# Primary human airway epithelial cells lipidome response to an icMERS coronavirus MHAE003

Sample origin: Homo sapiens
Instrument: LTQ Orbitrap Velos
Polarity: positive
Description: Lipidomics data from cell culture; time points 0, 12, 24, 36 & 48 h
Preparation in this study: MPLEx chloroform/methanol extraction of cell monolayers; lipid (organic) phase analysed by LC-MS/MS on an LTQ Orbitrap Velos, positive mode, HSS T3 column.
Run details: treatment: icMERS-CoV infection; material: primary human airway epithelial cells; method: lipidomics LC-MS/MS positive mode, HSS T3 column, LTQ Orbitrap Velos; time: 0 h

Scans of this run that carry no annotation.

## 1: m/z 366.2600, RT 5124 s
mz;Relative (%)
152.117;13
195.011;11
220.253;12
221.209;16
227.278;16
233.251;17
246.262;14
252.298;15
281.242;25
299.339;14
306.190;55
308.329;27
309.224;23
310.385;14
320.251;27
323.222;20
324.281;27
349.383;100

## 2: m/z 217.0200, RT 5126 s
mz;Relative (%)
114.114;4
115.136;10
117.067;6
118.155;5
122.104;4
123.154;7
140.173;13
143.188;21
157.122;100
158.089;40
159.105;11
162.848;5
173.224;43
174.114;14
175.147;24
176.136;34
199.127;90
200.080;11

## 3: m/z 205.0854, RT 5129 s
mz;Relative (%)
121.059;6
146.951;8
148.150;7
150.004;3
159.046;6
163.095;100
164.166;9
187.196;42
188.231;11

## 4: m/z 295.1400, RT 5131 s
mz;Relative (%)
155.179;6
167.215;10
178.200;26
180.218;68
197.128;17
199.246;3
207.163;5
207.994;6
218.951;7
222.277;12
231.281;4
234.988;34
237.202;39
239.177;19
251.310;5
253.286;18
278.321;100
278.940;7

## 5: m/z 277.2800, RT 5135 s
mz;Relative (%)
108.095;3
132.172;100
132.939;5
134.052;4
154.197;4
191.907;5
218.153;6
221.239;8
231.293;7
241.180;3
247.276;6

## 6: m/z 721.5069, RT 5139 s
mz;Relative (%)
184.173;54
575.818;17
580.762;22
595.487;62
597.719;37
636.354;46
637.333;26
661.307;95
662.121;35
663.754;35
664.719;17
676.748;20
677.789;21
685.993;24
702.944;66
703.759;100
704.703;67
705.452;25

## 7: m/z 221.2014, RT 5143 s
mz;Relative (%)
101.082;4
138.071;100
138.940;27
160.132;4
162.104;9
175.110;10
177.138;7
179.140;17
189.128;4
204.211;6

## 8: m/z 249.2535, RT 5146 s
mz;Relative (%)
132.171;100
231.272;3

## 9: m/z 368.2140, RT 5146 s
mz;Relative (%)
132.113;100
132.879;6
283.129;3
308.272;6
310.231;4
350.411;20
351.306;6

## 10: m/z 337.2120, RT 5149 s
mz;Relative (%)
165.089;3
167.116;4
179.182;10
181.007;3
253.209;15
263.158;7
265.334;7
267.297;6
269.030;5
279.244;22
292.301;3
293.333;3
294.294;4
295.310;9
296.301;4
319.390;100

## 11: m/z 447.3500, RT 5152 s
mz;Relative (%)
141.174;66
141.839;5
148.981;6
289.189;100
290.147;3
303.343;3
307.331;33
308.217;3
357.908;3
362.333;3
363.291;9
387.472;7
388.375;4
389.427;11
417.382;3
430.307;9
431.308;40

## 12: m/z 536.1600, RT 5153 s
mz;Relative (%)
149.045;38
167.055;15
221.084;8
223.063;9
239.094;5
281.051;56
299.062;100
320.919;6
341.018;7
344.976;13
358.843;3
359.028;15
415.037;57
417.857;20
434.859;4
451.863;6
476.870;47
503.108;11

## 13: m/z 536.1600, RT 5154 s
mz;Relative (%)
281.124;19
503.246;33
517.651;4
519.229;100

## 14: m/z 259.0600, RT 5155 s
mz;Relative (%)
129.106;15
133.029;9
144.173;10
174.127;8
175.175;10
177.018;6
185.198;39
186.106;6
188.190;10
196.857;8
198.236;37
201.249;6
216.000;25
217.212;25
227.282;10
229.289;54
231.285;25
241.256;100

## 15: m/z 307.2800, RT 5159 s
mz;Relative (%)
167.176;4
210.265;7
235.295;100
236.173;3
248.733;5
264.249;6
289.325;28

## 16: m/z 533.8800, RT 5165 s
mz;Relative (%)
416.068;11
444.697;6
447.415;6
448.702;9
449.316;15
473.567;24
474.382;32
475.194;22
476.337;23
477.539;8
489.577;15
491.282;23
492.400;7
499.536;10
501.689;10
515.563;100
516.487;69
517.598;28

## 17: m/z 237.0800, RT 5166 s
mz;Relative (%)
116.968;36
134.979;4
195.036;100
237.083;12

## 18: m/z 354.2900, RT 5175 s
mz;Relative (%)
103.115;100
175.165;64
337.402;38

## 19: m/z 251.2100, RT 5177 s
mz;Relative (%)
124.146;22
133.154;7
154.176;100
154.842;18
177.060;3
179.218;29
180.143;14
191.204;21
193.239;16
209.242;10

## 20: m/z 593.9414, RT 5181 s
mz;Relative (%)
295.358;10
352.748;8
475.564;8
487.238;10
493.454;8
508.685;18
509.477;11
519.493;9
533.650;51
534.565;11
535.679;12
536.560;15
541.588;8
552.171;8
575.755;73
576.692;100
577.418;56
585.367;62

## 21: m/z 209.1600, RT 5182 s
mz;Relative (%)
135.104;4
149.096;75
149.944;6
165.179;4
167.104;51
191.169;100
192.230;15

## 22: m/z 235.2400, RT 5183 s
mz;Relative (%)
132.992;4
136.151;19
167.188;3
178.193;91
193.139;100
194.070;9
217.207;57

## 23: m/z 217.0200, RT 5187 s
mz;Relative (%)
132.078;4
147.095;8
157.034;69
158.112;34
173.153;16
175.173;10
176.053;20
183.930;3
199.239;100
200.200;11

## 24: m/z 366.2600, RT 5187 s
mz;Relative (%)
95.939;17
136.836;22
154.120;100
175.888;22
266.991;22
268.298;37
278.049;21
281.116;25
283.092;24
301.129;24
348.216;50
348.333;21

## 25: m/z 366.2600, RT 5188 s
mz;Relative (%)
196.154;10
264.326;12
267.315;11
279.316;8
282.160;9
288.281;8
289.288;11
306.315;44
307.175;18
308.246;17
309.244;25
320.290;10
322.377;26
323.377;10
324.353;24
348.341;100
349.403;37
358.166;8

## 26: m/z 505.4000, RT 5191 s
mz;Relative (%)
137.158;8
343.265;7
364.313;7
399.397;7
418.484;9
419.986;14
421.154;9
423.346;6
445.477;32
447.379;31
448.458;12
462.749;6
463.369;11
464.521;9
469.415;14
487.573;100
488.564;18
497.052;49

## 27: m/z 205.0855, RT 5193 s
mz;Relative (%)
133.049;4
136.168;3
145.117;6
149.057;100
161.124;3
162.912;51
164.041;17
177.202;12
187.900;19

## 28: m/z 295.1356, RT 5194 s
mz;Relative (%)
100.129;6
138.121;8
140.046;28
141.116;15
182.201;14
236.210;5
239.293;9
253.270;7
267.335;4
277.341;100
278.335;55
278.955;5

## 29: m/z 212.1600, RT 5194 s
mz;Relative (%)
90.926;3
114.098;32
115.146;10
126.090;37
138.144;6
139.176;33
140.926;5
194.217;100

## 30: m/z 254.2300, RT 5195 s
mz;Relative (%)
138.123;93
152.049;55
182.229;100
183.133;9
209.254;7
212.253;45
213.092;7
238.272;11

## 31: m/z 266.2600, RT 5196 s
mz;Relative (%)
113.139;4
151.191;7
152.184;15
166.213;50
167.196;56
169.212;8
180.204;100
181.129;7
194.205;52
195.176;7
206.227;9
207.148;4
209.217;73
210.112;6
224.151;5

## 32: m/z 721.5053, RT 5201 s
mz;Relative (%)
184.122;49
437.388;23
534.844;15
578.605;17
580.805;25
595.676;54
597.750;28
603.868;18
636.533;60
637.420;17
645.808;16
660.953;28
661.808;42
663.495;38
677.822;16
702.884;50
703.779;100
704.932;55

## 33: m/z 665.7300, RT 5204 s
mz;Relative (%)
352.393;12
353.396;4
356.388;2
646.721;6
647.726;4
665.736;100

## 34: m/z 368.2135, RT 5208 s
mz;Relative (%)
102.875;14
125.020;15
133.971;12
161.835;9
180.177;9
193.209;14
227.747;10
249.301;14
271.254;9
284.805;11
308.351;100
309.279;65
311.260;31
312.183;16
315.389;19
324.393;14
328.186;9
348.119;8

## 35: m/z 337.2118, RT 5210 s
mz;Relative (%)
138.100;13
151.170;18
159.183;24
167.170;19
193.133;22
250.312;18
251.284;34
252.832;57
255.296;27
272.844;24
279.275;100
295.348;40
296.151;27
309.034;20
309.754;26

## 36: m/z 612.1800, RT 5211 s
mz;Relative (%)
149.045;13
221.084;20
222.084;5
223.080;7
239.095;13
281.050;8
283.047;7
285.009;13
286.011;5
287.007;9
299.062;14
300.062;6
301.059;10
355.070;59
356.071;38
357.067;100
402.984;8
417.035;12

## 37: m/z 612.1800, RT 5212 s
mz;Relative (%)
221.239;5
281.227;5
283.320;7
355.188;64
356.198;46
357.188;100
358.343;5
371.318;5
373.342;10
491.153;4
527.350;10
552.671;8
554.689;6
568.583;4
579.346;12
593.788;17
594.618;17
595.580;19

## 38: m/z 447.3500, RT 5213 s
mz;Relative (%)
106.920;7
123.117;7
133.985;6
149.023;100
165.080;6
235.141;20
247.922;6
295.069;6
329.324;5
361.026;10
421.802;6
430.218;7

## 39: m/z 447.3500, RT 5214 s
mz;Relative (%)
99.009;12
141.157;56
149.159;3
235.173;9
289.115;100
307.350;22
362.065;4
363.210;3
387.411;5
389.404;6
403.701;4
405.290;5
429.508;26
430.380;8
431.285;31

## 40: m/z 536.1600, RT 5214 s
mz;Relative (%)
149.045;39
167.055;15
221.084;8
223.064;9
239.095;6
281.051;52
299.062;100
320.919;7
341.018;6
344.976;12
358.846;4
359.029;16
415.036;52
417.857;20
434.859;4
451.862;5
476.870;48
503.107;12

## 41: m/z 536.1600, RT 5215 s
mz;Relative (%)
281.094;16
476.089;3
503.202;32
517.664;4
519.238;100

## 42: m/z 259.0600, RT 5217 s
mz;Relative (%)
156.048;11
162.189;100
175.202;6
185.145;61
185.880;5
200.235;27
200.859;3
203.253;13
214.256;4
226.254;4
229.283;44
230.197;5
231.270;16
243.022;7

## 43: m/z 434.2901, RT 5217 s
mz;Relative (%)
98.984;100
162.008;8
178.027;6
208.955;6
210.950;20
212.947;5
260.957;5
279.109;4
282.950;4
297.058;4
301.924;3
301.933;3
351.106;4
376.341;4
398.293;4
416.366;4
434.295;11

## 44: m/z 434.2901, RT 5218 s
mz;Relative (%)
288.794;12
290.357;13
321.101;29
322.032;13
323.097;97
325.125;26
335.370;19
349.432;20
350.074;10
359.084;13
374.448;23
376.267;39
377.348;26
392.196;19
399.458;10
416.480;100
417.500;76
418.414;11

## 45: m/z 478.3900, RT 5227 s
mz;Relative (%)
102.128;3
167.994;5
263.900;4
304.904;15
322.914;30
360.838;26
418.855;12
419.852;100
478.383;4

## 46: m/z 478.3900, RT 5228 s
mz;Relative (%)
336.298;9
361.127;19
363.369;11
391.766;9
393.216;29
394.314;13
400.670;14
418.300;45
419.040;20
419.968;19
420.822;20
433.523;9
434.477;15
435.478;13
436.458;18
459.761;48
461.564;100
462.515;13

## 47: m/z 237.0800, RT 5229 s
mz;Relative (%)
116.968;35
134.979;4
195.036;100
237.083;11

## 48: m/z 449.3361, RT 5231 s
mz;Relative (%)
141.154;6
264.278;6
291.335;8
361.409;10
364.167;9
365.256;6
385.712;7
387.407;8
389.384;21
390.183;10
391.367;32
392.420;11
403.429;11
405.905;8
431.454;100
432.491;39
433.294;18
440.788;7

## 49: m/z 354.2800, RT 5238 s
mz;Relative (%)
103.102;100
118.153;49
175.133;72
337.329;44

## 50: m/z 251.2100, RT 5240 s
mz;Relative (%)
117.092;6
138.114;6
139.117;13
140.006;4
154.176;100
154.856;10
175.110;5
180.194;18
223.223;3
234.289;22

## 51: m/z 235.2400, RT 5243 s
mz;Relative (%)
137.122;5
155.197;3
161.103;10
163.074;7
164.153;4
174.190;9
179.215;13
193.136;100
217.242;77
218.247;23
218.878;4

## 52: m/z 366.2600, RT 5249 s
mz;Relative (%)
146.880;18
154.150;100
155.176;14
180.037;10
204.172;26
224.208;33
265.322;10
274.238;24
281.204;45
282.232;60
294.703;17
307.308;24
309.223;92
310.237;21
316.766;11
322.244;24
340.817;15
357.065;25

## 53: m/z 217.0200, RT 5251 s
mz;Relative (%)
101.923;20
112.105;4
113.102;12
115.155;19
116.111;13
119.129;5
122.022;6
158.173;100
161.178;7
171.218;20
172.204;8
174.211;33
176.065;47
176.834;5
188.072;18
189.215;11
190.831;4
200.136;53

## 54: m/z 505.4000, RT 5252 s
mz;Relative (%)
251.098;26
283.285;39
343.354;23
417.356;33
420.370;71
421.290;28
442.325;24
445.495;100
446.459;36
447.376;77
448.665;27
461.331;24
463.398;50
469.569;26
477.480;28
488.490;32
489.279;20
497.110;84

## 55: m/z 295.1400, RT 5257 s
mz;Relative (%)
141.146;6
207.229;10
248.259;4
249.306;8
277.302;100
278.295;60

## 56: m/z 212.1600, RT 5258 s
mz;Relative (%)
83.099;10
94.079;4
108.047;5
114.134;11
126.150;41
150.970;3
154.180;82
155.201;100
168.849;10
170.112;23
195.223;23

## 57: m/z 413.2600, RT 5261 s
mz;Relative (%)
171.194;4
301.305;100
302.335;13
313.296;5
328.132;11
353.222;16
354.359;6
355.284;13
357.402;4
371.191;9
377.451;4
395.471;34
404.138;4

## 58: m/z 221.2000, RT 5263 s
mz;Relative (%)
111.150;16
113.155;4
115.927;4
121.124;14
124.127;89
138.948;22
142.861;6
151.162;4
159.191;3
161.195;38
162.014;14
175.185;7
179.218;28
193.014;15
203.254;100

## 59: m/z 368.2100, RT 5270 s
mz;Relative (%)
86.099;14
103.089;8
170.188;8
241.085;12
271.191;7
283.254;8
292.335;21
293.359;9
307.370;12
308.344;86
309.336;33
310.372;42
322.268;16
323.356;14
326.398;39
327.210;10
351.377;100
352.120;10

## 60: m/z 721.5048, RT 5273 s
mz;Relative (%)
184.084;45
533.717;16
595.627;68
597.455;36
603.706;17
623.853;21
635.426;12
636.390;39
637.337;30
661.096;25
661.943;31
663.099;22
677.861;22
679.945;13
685.771;30
702.996;45
703.914;100
704.987;36
